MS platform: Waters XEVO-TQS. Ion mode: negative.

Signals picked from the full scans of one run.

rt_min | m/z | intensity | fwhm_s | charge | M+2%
5.45 | 478.723 | 1.4e6 | 34 | - | -
5.45 | 173.300 | 1.3e6 | 53 | - | -
5.45 | 140.457 | 1.3e6 | 18 | - | -
5.45 | 134.887 | 1.2e6 | 16 | - | -
5.45 | 135.207 | 8.7e5 | 29 | - | -
5.49 | 498.887 | 1.6e6 | 40 | - | -
5.49 | 118.625 | 1.1e6 | 47 | - | -
5.49 | 92.695 | 1.0e6 | 29 | - | -
5.49 | 93.272 | 9.7e5 | 26 | - | -
5.49 | 196.732 | 9.6e5 | 26 | - | -
5.53 | 248.908 | 1.4e6 | 32 | - | -
5.53 | 450.750 | 1.3e6 | 13 | - | -
5.53 | 125.860 | 1.2e6 | 24 | - | -
5.53 | 171.508 | 9.6e5 | 66 | - | -
5.53 | 267.218 | 9.4e5 | 32 | - | -
5.58 | 196.988 | 1.6e6 | 24 | - | -
5.58 | 340.645 | 1.5e6 | 26 | - | -
5.58 | 451.390 | 1.5e6 | 21 | - | -
5.58 | 175.093 | 1.1e6 | 16 | - | -
5.58 | 92.759 | 1.0e6 | 26 | - | -
5.58 | 151.725 | 8.4e5 | 18 | - | -
5.58 | 172.404 | 7.9e5 | 18 | - | -
5.58 | 186.617 | 6.2e5 | 21 | - | -
5.62 | 159.088 | 1.6e6 | 29 | - | -
5.62 | 171.956 | 1.1e6 | 18 | - | -
5.62 | 197.116 | 9.9e5 | 18 | - | -
5.62 | 174.773 | 7.9e5 | 18 | - | -
5.67 | 154.670 | 1.5e6 | 26 | - | -
5.67 | 151.853 | 1.4e6 | 13 | - | -
5.67 | 118.881 | 1.3e6 | 32 | - | -
5.67 | 156.719 | 9.2e5 | 13 | - | -
5.71 | 217.283 | 1.4e6 | 71 | - | -
5.71 | 95.256 | 1.3e6 | 76 | - | -
5.71 | 171.316 | 1.2e6 | 26 | - | -
5.71 | 136.040 | 1.1e6 | 37 | - | -
5.71 | 146.539 | 9.8e5 | 11 | - | -
5.71 | 292.953 | 9.8e5 | 16 | - | -
5.71 | 451.262 | 8.1e5 | 16 | - | -
5.71 | 180.983 | 7.7e5 | 26 | - | -
5.75 | 88.918 | 1.6e6 | 26 | - | -
